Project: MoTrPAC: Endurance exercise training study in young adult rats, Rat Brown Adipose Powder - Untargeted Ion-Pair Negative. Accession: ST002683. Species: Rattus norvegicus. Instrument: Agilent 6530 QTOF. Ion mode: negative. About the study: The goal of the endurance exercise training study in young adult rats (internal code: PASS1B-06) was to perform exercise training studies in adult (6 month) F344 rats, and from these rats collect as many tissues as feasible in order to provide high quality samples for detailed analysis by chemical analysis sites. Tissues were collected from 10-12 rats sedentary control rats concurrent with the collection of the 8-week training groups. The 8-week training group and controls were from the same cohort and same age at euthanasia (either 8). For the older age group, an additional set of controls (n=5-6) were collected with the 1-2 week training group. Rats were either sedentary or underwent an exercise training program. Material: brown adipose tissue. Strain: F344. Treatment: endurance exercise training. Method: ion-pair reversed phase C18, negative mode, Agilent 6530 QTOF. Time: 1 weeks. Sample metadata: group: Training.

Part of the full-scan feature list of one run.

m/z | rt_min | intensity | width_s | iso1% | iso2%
385.024 | 6.97 | 2.7e3 | 5 | - | -
472.061 | 6.97 | 2.3e3 | 7 | - | -
335.012 | 6.97 | 2.3e3 | 12 | - | -
472.936 | 6.97 | 2.1e3 | 9 | - | -
423.027 | 6.99 | 8.9e3 | 6 | 24 | -
78.960 | 6.99 | 6.8e3 | 12 | - | -
288.120 | 6.99 | 6.6e3 | 5 | - | -
366.026 | 6.99 | 6.2e3 | 5 | - | -
274.991 | 6.99 | 3.9e3 | 13 | - | -
253.010 | 6.99 | 3.6e3 | 13 | - | -
110.986 | 6.99 | 3.2e3 | 8 | - | -
514.982 | 6.99 | 3.0e3 | 13 | - | -
255.984 | 6.99 | 2.3e3 | 12 | - | -
310.102 | 6.99 | 2.1e3 | 5 | - | -
290.959 | 7.00 | 5.9e3 | 7 | - | -
372.960 | 7.00 | 4.8e3 | 10 | - | -
454.961 | 7.00 | 3.4e3 | 9 | - | -
268.975 | 7.00 | 2.5e3 | 14 | - | -
236.948 | 7.00 | 2.3e3 | 14 | - | -
308.929 | 7.00 | 2.2e3 | 12 | - | -
346.297 | 7.02 | 3.8e3 | 53 | - | -
296.973 | 7.02 | 3.5e3 | 8 | - | -
446.097 | 7.02 | 2.7e3 | 6 | - | -
390.931 | 7.02 | 2.7e3 | 13 | - | -
378.979 | 7.02 | 2.2e3 | 12 | - | -
402.966 | 7.02 | 2.1e3 | 11 | - | -
96.970 | 7.04 | 6.1e3 | 21 | - | -
456.995 | 7.04 | 3.3e3 | 15 | - | -
368.154 | 7.04 | 2.8e3 | 11 | - | -
350.108 | 7.04 | 2.4e3 | 7 | - | -
311.015 | 7.05 | 2.8e3 | 11 | - | -
469.028 | 7.05 | 2.7e3 | 11 | - | -
301.975 | 7.05 | 2.3e3 | 7 | - | -
276.942 | 7.07 | 6.5e3 | 13 | - | -
350.978 | 7.07 | 5.9e3 | 13 | - | -
229.012 | 7.07 | 4.5e3 | 13 | - | -
416.981 | 7.07 | 4.0e3 | 15 | - | -
356.993 | 7.07 | 3.0e3 | 14 | - | -
408.986 | 7.07 | 2.5e3 | 9 | - | -
343.969 | 7.07 | 2.3e3 | 10 | - | -
258.991 | 7.07 | 2.0e3 | 16 | - | -
463.012 | 7.09 | 7.3e3 | 13 | 19 | -
440.962 | 7.09 | 4.7e3 | 11 | - | -
482.979 | 7.09 | 3.5e3 | 12 | - | -
598.957 | 7.09 | 3.0e3 | 12 | - | -
540.967 | 7.09 | 2.6e3 | 10 | - | -
242.966 | 7.09 | 2.5e3 | 11 | - | -
436.947 | 7.09 | 2.3e3 | 10 | - | -
429.014 | 7.09 | 2.3e3 | 11 | - | -
134.895 | 7.09 | 2.2e3 | 11 | - | -
305.023 | 7.10 | 7.0e3 | 12 | - | -
387.025 | 7.10 | 6.1e3 | 12 | - | -
143.991 | 7.10 | 5.1e3 | 12 | - | -
100.934 | 7.10 | 4.3e3 | 14 | - | -
347.012 | 7.10 | 3.9e3 | 8 | - | -
400.979 | 7.10 | 3.4e3 | 15 | - | -
556.969 | 7.10 | 3.3e3 | 12 | - | -
522.963 | 7.10 | 3.0e3 | 10 | - | -
334.978 | 7.10 | 3.0e3 | 15 | - | -
438.992 | 7.10 | 2.9e3 | 13 | - | -
318.972 | 7.10 | 2.9e3 | 6 | - | -
394.961 | 7.10 | 2.3e3 | 15 | - | -
243.027 | 7.10 | 2.0e3 | 7 | - | -
340.995 | 7.12 | 1.0e4 | 14 | - | -
505.000 | 7.12 | 9.6e3 | 11 | 18 | -
398.981 | 7.12 | 7.2e3 | 13 | - | -
498.984 | 7.12 | 7.1e3 | 12 | - | -
480.985 | 7.12 | 6.5e3 | 13 | - | -
358.948 | 7.12 | 6.3e3 | 11 | - | -
132.924 | 7.12 | 6.2e3 | 14 | - | -
219.978 | 7.12 | 5.3e3 | 13 | - | -
587.003 | 7.12 | 4.2e3 | 10 | - | -
282.958 | 7.12 | 4.1e3 | 12 | - | -
115.921 | 7.12 | 3.9e3 | 14 | - | -
99.926 | 7.12 | 3.6e3 | 13 | - | -
176.989 | 7.12 | 3.4e3 | 12 | - | -
580.986 | 7.12 | 3.3e3 | 13 | - | -
364.960 | 7.12 | 2.5e3 | 11 | - | -
131.945 | 7.12 | 2.5e3 | 14 | - | -
511.018 | 7.12 | 2.4e3 | 9 | - | -
546.987 | 7.12 | 2.2e3 | 10 | - | -
319.956 | 7.12 | 2.2e3 | 12 | - | -
562.986 | 7.12 | 2.1e3 | 9 | - | -
236.971 | 7.14 | 7.7e3 | 14 | - | -
316.979 | 7.14 | 6.5e3 | 15 | - | -
516.955 | 7.14 | 4.3e3 | 12 | - | -
474.967 | 7.14 | 3.9e3 | 16 | 28 | -
434.951 | 7.14 | 3.4e3 | 17 | - | -
518.951 | 7.14 | 2.7e3 | 10 | - | -
119.947 | 7.15 | 4.6e3 | 14 | - | -
1086.135 | 7.15 | 3.4e3 | 13 | - | -
178.018 | 7.15 | 3.3e3 | 5 | - | -
638.024 | 7.17 | 8.1e3 | 10 | - | -
1023.621 | 7.17 | 4.3e3 | 8 | - | -
645.041 | 7.17 | 3.6e3 | 11 | - | -
578.026 | 7.17 | 3.3e3 | 8 | - | -
969.185 | 7.17 | 2.6e3 | 9 | - | -
328.937 | 7.17 | 2.5e3 | 6 | - | -
270.933 | 7.17 | 2.1e3 | 9 | - | -
880.032 | 7.17 | 2.0e3 | 11 | - | -
1012.632 | 7.19 | 9.9e3 | 8 | - | -
698.078 | 7.19 | 9.9e3 | 9 | 27 | 42
892.120 | 7.19 | 6.9e3 | 7 | 35 | -
922.131 | 7.19 | 5.3e3 | 10 | - | -
774.097 | 7.19 | 4.5e3 | 8 | 32 | -
603.050 | 7.19 | 4.2e3 | 10 | - | -
963.096 | 7.19 | 2.9e3 | 8 | - | -
963.152 | 7.19 | 2.6e3 | 7 | 49 | -
718.020 | 7.19 | 2.6e3 | 9 | - | -
468.131 | 7.19 | 2.5e3 | 7 | - | -
960.590 | 7.19 | 2.3e3 | 7 | 86 | -
982.152 | 7.20 | 3.7e3 | 8 | 46 | -
408.012 | 7.20 | 3.2e3 | 7 | - | -
943.623 | 7.20 | 3.0e3 | 8 | - | -
356.059 | 7.20 | 2.5e3 | 8 | - | -
559.028 | 7.22 | 4.7e3 | 8 | - | -
551.046 | 7.22 | 2.7e3 | 9 | - | -
1013.133 | 7.24 | 8.2e3 | 8 | 25 | -
673.094 | 7.24 | 5.4e3 | 9 | 51 | -
1006.152 | 7.24 | 4.7e3 | 8 | - | -
1064.626 | 7.24 | 4.3e3 | 9 | 92 | -
1013.632 | 7.24 | 3.7e3 | 8 | 39 | -
951.608 | 7.24 | 3.3e3 | 8 | 81 | -
681.076 | 7.24 | 3.0e3 | 8 | - | -
961.591 | 7.24 | 2.0e3 | 5 | - | -
1015.638 | 7.25 | 9.4e3 | 9 | 91 | -
612.570 | 7.25 | 7.9e3 | 8 | 46 | -
576.031 | 7.25 | 7.4e3 | 10 | 24 | -
954.615 | 7.25 | 7.4e3 | 9 | 67 | -
319.044 | 7.25 | 4.3e3 | 12 | - | -
722.060 | 7.25 | 4.3e3 | 9 | - | -
820.091 | 7.25 | 3.8e3 | 11 | 33 | -
655.994 | 7.25 | 3.4e3 | 9 | - | -
962.597 | 7.25 | 3.3e3 | 9 | - | -
620.053 | 7.25 | 2.7e3 | 7 | - | -
1024.123 | 7.25 | 2.6e3 | 9 | 68 | -
778.042 | 7.25 | 2.6e3 | 9 | - | -
944.117 | 7.25 | 2.5e3 | 12 | - | -
639.026 | 7.25 | 2.2e3 | 11 | - | -
902.091 | 7.25 | 2.1e3 | 9 | - | -
923.134 | 7.25 | 2.0e3 | 8 | - | -
782.060 | 7.27 | 9.5e3 | 11 | 32 | -
726.042 | 7.27 | 5.2e3 | 6 | 38 | -
119.948 | 7.27 | 5.2e3 | 6 | - | -
802.030 | 7.27 | 5.0e3 | 6 | 32 | -
766.087 | 7.27 | 2.9e3 | 9 | - | -
804.044 | 7.27 | 2.6e3 | 6 | - | -
842.074 | 7.27 | 2.6e3 | 10 | 38 | -
826.107 | 7.27 | 2.4e3 | 9 | - | -
793.171 | 7.27 | 2.4e3 | 10 | - | -
1075.615 | 7.27 | 2.4e3 | 4 | 72 | -
660.010 | 7.27 | 2.3e3 | 4 | - | -
800.025 | 7.27 | 2.3e3 | 11 | 42 | -
1026.627 | 7.27 | 2.2e3 | 8 | 79 | -
829.083 | 7.29 | 2.1e3 | 6 | - | -
1007.136 | 7.32 | 9.2e3 | 6 | 48 | 15
237.952 | 7.32 | 3.2e3 | 17 | - | -
222.953 | 7.32 | 2.6e3 | 9 | - | -
419.959 | 7.32 | 2.4e3 | 7 | - | -
143.992 | 7.34 | 7.6e3 | 13 | - | -
507.975 | 7.34 | 3.7e3 | 10 | - | -
420.016 | 7.34 | 2.9e3 | 9 | - | -
465.987 | 7.34 | 2.6e3 | 11 | - | -
502.015 | 7.34 | 2.6e3 | 8 | - | -
501.959 | 7.34 | 2.5e3 | 15 | - | -
1029.117 | 7.34 | 2.4e3 | 6 | 46 | -
319.953 | 7.34 | 2.3e3 | 5 | - | -
404.048 | 7.35 | 7.1e3 | 8 | - | -
407.023 | 7.35 | 6.8e3 | 7 | - | -
426.028 | 7.35 | 5.1e3 | 10 | - | -
645.096 | 7.35 | 4.4e3 | 6 | - | -
421.970 | 7.35 | 4.0e3 | 7 | - | -
344.026 | 7.35 | 3.9e3 | 10 | - | -
343.969 | 7.35 | 3.0e3 | 13 | - | -
483.965 | 7.35 | 2.7e3 | 16 | - | -
301.982 | 7.37 | 3.3e3 | 14 | - | -
401.958 | 7.37 | 2.6e3 | 13 | - | -
300.010 | 7.37 | 2.4e3 | 33 | - | -
485.962 | 7.37 | 2.1e3 | 11 | - | -
219.979 | 7.39 | 8.1e3 | 14 | - | -
514.974 | 7.39 | 2.0e3 | 5 | - | -
425.973 | 7.40 | 4.7e3 | 12 | - | -
358.948 | 7.40 | 4.5e3 | 18 | - | -
282.959 | 7.40 | 3.7e3 | 36 | - | -
518.953 | 7.40 | 2.6e3 | 13 | - | -
538.999 | 7.40 | 2.5e3 | 14 | 45 | -
558.951 | 7.40 | 2.2e3 | 14 | - | -
416.981 | 7.42 | 5.2e3 | 16 | - | -
347.012 | 7.42 | 4.1e3 | 11 | - | -
440.964 | 7.42 | 3.9e3 | 12 | - | -
383.985 | 7.42 | 3.7e3 | 13 | - | -
429.012 | 7.42 | 3.5e3 | 9 | - | -
556.970 | 7.42 | 3.5e3 | 14 | - | -
532.994 | 7.42 | 2.4e3 | 12 | - | -
480.986 | 7.44 | 7.7e3 | 13 | - | -
587.004 | 7.44 | 5.2e3 | 11 | - | -
540.968 | 7.44 | 2.8e3 | 10 | - | -
604.969 | 7.44 | 2.4e3 | 11 | - | -
484.979 | 7.44 | 2.2e3 | 24 | - | -
387.026 | 7.45 | 8.2e3 | 13 | - | -
173.014 | 7.45 | 2.5e3 | 31 | - | -
506.003 | 7.45 | 2.2e3 | 12 | - | -
392.966 | 7.47 | 3.9e3 | 37 | - | -
327.001 | 7.49 | 3.9e3 | 10 | - | -
368.989 | 7.49 | 2.4e3 | 12 | - | -
584.967 | 7.49 | 2.2e3 | 18 | - | -
310.203 | 7.49 | 2.0e3 | 53 | - | -
115.997 | 7.50 | 4.2e3 | 5 | - | -
349.011 | 7.50 | 2.7e3 | 6 | - | -
134.897 | 7.50 | 2.3e3 | 15 | - | -
507.000 | 7.50 | 2.2e3 | 8 | - | -
302.997 | 7.50 | 2.0e3 | 11 | - | -
103.005 | 7.52 | 7.3e3 | 5 | - | -
187.982 | 7.52 | 5.7e3 | 7 | - | -
342.996 | 7.52 | 5.0e3 | 7 | - | -
424.999 | 7.52 | 4.4e3 | 7 | - | -
474.970 | 7.52 | 4.3e3 | 34 | - | -
189.009 | 7.52 | 3.9e3 | 6 | - | -
333.013 | 7.52 | 3.0e3 | 6 | - | -
524.976 | 7.52 | 2.6e3 | 16 | - | -
360.971 | 7.52 | 2.4e3 | 11 | - | -
271.012 | 7.52 | 2.2e3 | 6 | - | -
565.976 | 7.52 | 2.0e3 | 4 | - | -
87.010 | 7.54 | 9.4e3 | 10 | - | -
481.003 | 7.54 | 8.7e3 | 4 | - | -
339.009 | 7.54 | 7.5e3 | 6 | - | -
459.022 | 7.54 | 6.9e3 | 7 | - | -
113.023 | 7.54 | 5.2e3 | 7 | - | -
465.000 | 7.54 | 5.2e3 | 5 | - | -
78.960 | 7.54 | 5.1e3 | 12 | - | -
408.999 | 7.54 | 4.5e3 | 10 | - | -
169.013 | 7.54 | 3.9e3 | 13 | - | -
439.982 | 7.54 | 3.9e3 | 6 | - | -
185.006 | 7.54 | 3.2e3 | 5 | - | -
213.002 | 7.54 | 3.0e3 | 6 | - | -
452.989 | 7.54 | 3.0e3 | 5 | - | -
534.983 | 7.54 | 2.9e3 | 4 | - | -
600.975 | 7.54 | 2.8e3 | 5 | - | -
384.985 | 7.54 | 2.5e3 | 8 | - | -
160.963 | 7.54 | 2.5e3 | 6 | - | -
548.989 | 7.54 | 2.4e3 | 7 | - | -
211.003 | 7.54 | 2.2e3 | 9 | - | -
602.111 | 7.54 | 2.1e3 | 4 | - | -
421.004 | 7.54 | 2.1e3 | 11 | - | -
568.974 | 7.54 | 2.0e3 | 7 | - | -
313.990 | 7.55 | 7.0e3 | 9 | - | -
171.987 | 7.55 | 6.7e3 | 11 | - | -
244.999 | 7.55 | 4.5e3 | 10 | - | -
437.004 | 7.55 | 3.8e3 | 6 | - | -
328.938 | 7.55 | 2.7e3 | 9 | - | -
197.008 | 7.55 | 2.5e3 | 6 | - | -
272.992 | 7.55 | 2.0e3 | 6 | - | -
415.003 | 7.57 | 5.1e3 | 11 | - | -
393.018 | 7.57 | 4.6e3 | 9 | - | -
497.001 | 7.57 | 3.7e3 | 14 | - | -
320.092 | 7.57 | 3.1e3 | 6 | - | -
432.113 | 7.57 | 2.8e3 | 9 | - | -
348.972 | 7.57 | 2.6e3 | 11 | - | -
435.083 | 7.57 | 2.4e3 | 8 | - | -
526.978 | 7.57 | 2.3e3 | 6 | - | -
330.952 | 7.57 | 2.3e3 | 9 | - | -
417.979 | 7.57 | 2.1e3 | 13 | - | -
566.972 | 7.57 | 2.0e3 | 15 | - | -
490.990 | 7.59 | 5.0e3 | 11 | - | -
450.992 | 7.59 | 3.3e3 | 14 | - | -
254.966 | 7.59 | 3.0e3 | 11 | - | -
392.140 | 7.59 | 2.4e3 | 16 | - | -
368.931 | 7.59 | 2.0e3 | 13 | - | -
400.981 | 7.60 | 4.3e3 | 33 | - | -
572.990 | 7.60 | 3.8e3 | 15 | - | -
276.943 | 7.62 | 5.2e3 | 37 | - | -
318.975 | 7.62 | 3.5e3 | 22 | - | -
382.014 | 7.62 | 2.8e3 | 33 | - | -
499.987 | 7.62 | 2.2e3 | 15 | - | -
456.995 | 7.64 | 4.9e3 | 16 | - | -
540.971 | 7.64 | 3.3e3 | 13 | - | -
201.998 | 7.64 | 2.6e3 | 4 | - | -
185.044 | 7.64 | 2.5e3 | 12 | - | -
558.954 | 7.64 | 2.3e3 | 11 | - | -
326.986 | 7.64 | 2.2e3 | 7 | - | -
199.022 | 7.64 | 2.1e3 | 6 | - | -
383.985 | 7.65 | 4.0e3 | 19 | - | -
556.971 | 7.65 | 3.7e3 | 14 | - | -
218.007 | 7.65 | 3.2e3 | 35 | - | -
580.986 | 7.67 | 4.7e3 | 15 | - | -
258.992 | 7.67 | 3.7e3 | 15 | - | -
545.014 | 7.67 | 3.6e3 | 16 | - | -
622.975 | 7.67 | 3.5e3 | 33 | - | -
301.981 | 7.67 | 3.3e3 | 25 | - | -
464.989 | 7.67 | 3.0e3 | 5 | - | -
600.952 | 7.67 | 2.4e3 | 4 | - | -
188.018 | 7.67 | 2.2e3 | 17 | - | -
638.971 | 7.67 | 2.1e3 | 15 | - | -
132.925 | 7.69 | 9.1e3 | 29 | - | -
498.985 | 7.69 | 7.6e3 | 15 | - | -
316.980 | 7.69 | 7.4e3 | 35 | - | -
115.922 | 7.69 | 6.1e3 | 32 | - | -
454.175 | 7.69 | 4.7e3 | 13 | - | -
598.958 | 7.69 | 3.9e3 | 32 | - | -
434.952 | 7.69 | 3.6e3 | 33 | - | -
538.996 | 7.69 | 3.1e3 | 14 | - | -
562.986 | 7.69 | 3.0e3 | 30 | - | -
215.922 | 7.69 | 2.9e3 | 14 | - | -
472.147 | 7.69 | 2.7e3 | 14 | - | -
319.954 | 7.69 | 2.5e3 | 25 | - | -
117.930 | 7.69 | 2.5e3 | 32 | - | -
261.031 | 7.69 | 2.4e3 | 16 | - | -
119.036 | 7.69 | 2.2e3 | 31 | - | -
680.960 | 7.69 | 2.2e3 | 16 | - | -
446.967 | 7.69 | 2.1e3 | 8 | - | -
640.954 | 7.69 | 2.0e3 | 24 | - | -
398.983 | 7.70 | 1.0e4 | 16 | 17 | -
480.986 | 7.70 | 7.8e3 | 13 | - | -
374.993 | 7.70 | 7.4e3 | 19 | - | -
296.185 | 7.70 | 6.4e3 | 14 | 21 | -
372.172 | 7.70 | 5.0e3 | 16 | - | -
469.029 | 7.70 | 4.7e3 | 14 | - | -
100.935 | 7.70 | 4.4e3 | 32 | - | -
390.144 | 7.70 | 4.1e3 | 17 | - | -
99.927 | 7.70 | 3.7e3 | 26 | - | -
306.050 | 7.70 | 3.7e3 | 5 | - | -
429.015 | 7.70 | 3.2e3 | 20 | - | -
525.945 | 7.70 | 2.3e3 | 14 | - | -
201.906 | 7.70 | 2.3e3 | 10 | - | -
536.177 | 7.70 | 2.3e3 | 13 | - | -
510.940 | 7.70 | 2.1e3 | 4 | - | -
306.074 | 7.70 | 2.1e3 | 11 | - | -
387.027 | 7.72 | 1.0e4 | 14 | - | -
587.004 | 7.72 | 5.8e3 | 12 | - | -
440.967 | 7.72 | 5.6e3 | 17 | 37 | -
516.956 | 7.72 | 5.4e3 | 14 | 30 | 46
176.989 | 7.72 | 4.2e3 | 14 | - | -
378.188 | 7.72 | 4.2e3 | 13 | - | -
299.159 | 7.72 | 3.4e3 | 15 | - | -
407.019 | 7.72 | 3.3e3 | 6 | - | -
546.991 | 7.72 | 3.3e3 | 16 | 41 | -
390.001 | 7.72 | 2.8e3 | 17 | - | -
215.186 | 7.72 | 2.8e3 | 21 | - | -
489.024 | 7.72 | 2.8e3 | 9 | - | -
103.041 | 7.72 | 2.7e3 | 12 | - | -
604.971 | 7.72 | 2.6e3 | 13 | - | -
438.986 | 7.72 | 2.4e3 | 10 | - | -
475.125 | 7.72 | 2.4e3 | 14 | - | -
662.989 | 7.72 | 2.3e3 | 16 | - | -
436.948 | 7.72 | 2.2e3 | 12 | - | -
358.948 | 7.74 | 6.2e3 | 17 | - | -
347.012 | 7.74 | 5.3e3 | 14 | - | -
223.021 | 7.74 | 4.1e3 | 14 | - | -
482.992 | 7.74 | 3.9e3 | 11 | - | -
343.970 | 7.74 | 3.3e3 | 16 | - | -
511.018 | 7.74 | 3.3e3 | 16 | - | -
520.988 | 7.74 | 2.3e3 | 11 | - | -
628.992 | 7.74 | 2.3e3 | 12 | - | -
467.964 | 7.74 | 2.0e3 | 11 | - | -
409.995 | 7.74 | 2.0e3 | 7 | - | -
305.024 | 7.75 | 1.0e4 | 15 | - | -
425.976 | 7.75 | 4.7e3 | 17 | - | -
507.978 | 7.75 | 3.4e3 | 15 | - | -
363.008 | 7.75 | 3.3e3 | 9 | - | -
417.009 | 7.75 | 2.6e3 | 7 | - | -
343.031 | 7.75 | 2.1e3 | 27 | - | -
143.992 | 7.77 | 8.3e3 | 18 | - | -
426.019 | 7.77 | 2.6e3 | 18 | - | -
375.147 | 7.77 | 2.4e3 | 20 | - | -
445.011 | 7.77 | 2.2e3 | 11 | - | -
219.978 | 7.79 | 8.1e3 | 25 | - | -
344.000 | 7.79 | 5.8e3 | 9 | - | -
465.987 | 7.79 | 2.5e3 | 19 | - | -
512.972 | 7.80 | 2.9e3 | 19 | - | -
348.966 | 7.80 | 2.5e3 | 4 | - | -
96.970 | 7.82 | 6.8e3 | 13 | - | -
200.956 | 7.82 | 3.4e3 | 8 | - | -
279.916 | 7.82 | 2.5e3 | 11 | - | -
168.991 | 7.84 | 4.7e3 | 7 | - | -
253.969 | 7.84 | 3.9e3 | 8 | - | -
360.971 | 7.84 | 3.7e3 | 5 | - | -
338.989 | 7.84 | 3.0e3 | 6 | - | -
338.947 | 7.84 | 2.1e3 | 6 | - | -
268.916 | 7.85 | 2.1e3 | 7 | - | -
78.960 | 7.87 | 3.9e3 | 12 | - | -
427.014 | 7.88 | 9.5e3 | 7 | 19 | -
515.009 | 7.88 | 8.4e3 | 6 | 15 | 10
503.000 | 7.88 | 6.1e3 | 7 | 25 | -
449.057 | 7.88 | 3.7e3 | 5 | - | -
524.982 | 7.88 | 3.4e3 | 8 | - | -
599.985 | 7.88 | 3.4e3 | 4 | - | -
511.037 | 7.88 | 2.9e3 | 6 | - | -
520.973 | 7.88 | 2.2e3 | 7 | - | -
754.024 | 7.90 | 9.8e3 | 7 | 27 | -
1015.065 | 7.90 | 9.6e3 | 5 | 33 | -
429.988 | 7.90 | 8.2e3 | 8 | 21 | -
423.972 | 7.90 | 8.1e3 | 6 | - | -
839.038 | 7.90 | 6.3e3 | 6 | 33 | -
486.967 | 7.90 | 5.4e3 | 8 | 21 | -
583.058 | 7.90 | 5.1e3 | 8 | - | -
1009.050 | 7.90 | 4.3e3 | 5 | 38 | -
438.970 | 7.90 | 4.0e3 | 7 | - | -
1100.042 | 7.90 | 4.0e3 | 5 | 34 | -
505.976 | 7.90 | 3.9e3 | 7 | - | -
691.028 | 7.90 | 3.7e3 | 6 | 22 | -
